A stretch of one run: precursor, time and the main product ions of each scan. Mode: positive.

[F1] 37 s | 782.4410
strong (>30%): 254.8221 256.8191 258.8160 314.7774 372.7357
medium (5-30%): 80.9471 82.9441 196.8639 198.8609 200.8578 312.7806 316.7739 370.7393 374.7312 430.6933 432.6901
weak (<5%): 138.9054 140.9032 260.8136 318.7712 376.7244 428.6944 434.6862 488.6507

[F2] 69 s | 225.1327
strong (>30%): 89.0588 101.0588 107.0693 225.1291
medium (5-30%): 57.0330 75.0433 112.0749 119.0693 133.0848 145.0848 151.0746 151.0953 163.0953 179.0807 181.0939 207.0389 207.0750
weak (<5%): 59.0488 86.0592 87.0431 105.0327 121.0999 123.0429 137.0801 165.0901 179.1173 180.0652 181.1077 196.9341 197.0591 197.0948 207.0995 207.1202 207.1376

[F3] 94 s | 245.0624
strong (>30%): 245.0618
weak (<5%): 70.0282 126.0111 126.0424 140.1055 187.0567 199.0737 199.1099 203.1051 217.0838 227.1046

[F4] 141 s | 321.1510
strong (>30%): 303.1400 321.1501
medium (5-30%): 304.1434

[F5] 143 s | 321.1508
strong (>30%): 303.1397 321.1498
medium (5-30%): 304.1432

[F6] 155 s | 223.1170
strong (>30%): 117.0538 205.1329
medium (5-30%): 149.0943 163.0945 177.0892 195.0782 195.1149 205.0606 205.0961 217.0643
weak (<5%): 59.0488 87.0432 96.0670 119.1066 124.9499 149.0702 163.0741 163.1089 165.0898 177.0523 177.1247 181.0593 191.1169 193.0620 195.0988 203.0474 205.0818 206.1159 208.9542

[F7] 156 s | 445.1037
strong (>30%): 365.1463 445.1027
medium (5-30%): 366.1496
weak (<5%): 277.0943 321.1205

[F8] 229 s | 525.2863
strong (>30%): 525.2852

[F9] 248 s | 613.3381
strong (>30%): 613.3367

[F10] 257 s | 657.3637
strong (>30%): 657.3630
weak (<5%): 657.4603 657.5005

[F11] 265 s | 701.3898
strong (>30%): 701.3881

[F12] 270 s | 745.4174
strong (>30%): 745.4145

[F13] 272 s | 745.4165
strong (>30%): 745.4143
weak (<5%): 745.5814

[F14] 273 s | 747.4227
strong (>30%): 747.4198
medium (5-30%): 745.4136

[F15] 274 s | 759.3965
strong (>30%): 759.3942
weak (<5%): 275.1091 319.1347 363.1601 407.1860 451.2147

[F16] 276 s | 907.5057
strong (>30%): 907.5027
weak (<5%): 907.6573 907.7247

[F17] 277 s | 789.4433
strong (>30%): 789.4406

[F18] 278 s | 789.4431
strong (>30%): 789.4400
weak (<5%): 789.6211

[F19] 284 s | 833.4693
strong (>30%): 833.4659
weak (<5%): 833.5993 833.6630

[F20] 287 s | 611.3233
strong (>30%): 611.3209

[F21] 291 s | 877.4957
strong (>30%): 877.4925
weak (<5%): 525.2798

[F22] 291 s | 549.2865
strong (>30%): 549.2850

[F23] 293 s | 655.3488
strong (>30%): 655.3466

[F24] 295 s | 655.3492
strong (>30%): 655.3469

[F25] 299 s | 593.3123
strong (>30%): 593.3104
weak (<5%): 593.3913 593.4288

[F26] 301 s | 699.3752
strong (>30%): 699.3727

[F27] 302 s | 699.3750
strong (>30%): 699.3718
medium (5-30%): 698.3610

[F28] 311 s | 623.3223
strong (>30%): 623.3203
weak (<5%): 623.4467

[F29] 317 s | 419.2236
strong (>30%): 89.0589 133.0851 216.1729

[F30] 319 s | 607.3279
strong (>30%): 607.3262

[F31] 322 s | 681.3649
strong (>30%): 681.3627
weak (<5%): 437.2317

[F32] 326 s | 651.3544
strong (>30%): 651.3525

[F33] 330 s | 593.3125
strong (>30%): 593.3109

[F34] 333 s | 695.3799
strong (>30%): 695.3777
weak (<5%): 441.2559

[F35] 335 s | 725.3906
strong (>30%): 725.3879
weak (<5%): 596.3234

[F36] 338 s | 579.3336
strong (>30%): 579.3314

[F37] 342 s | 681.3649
strong (>30%): 681.3626

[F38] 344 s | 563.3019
strong (>30%): 563.3001

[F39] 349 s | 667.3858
strong (>30%): 667.3846

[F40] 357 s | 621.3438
strong (>30%): 621.3416
medium (5-30%): 620.3298

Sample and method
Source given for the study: environmental samples
Instrument: LTQ Orbitrap Elite
Material: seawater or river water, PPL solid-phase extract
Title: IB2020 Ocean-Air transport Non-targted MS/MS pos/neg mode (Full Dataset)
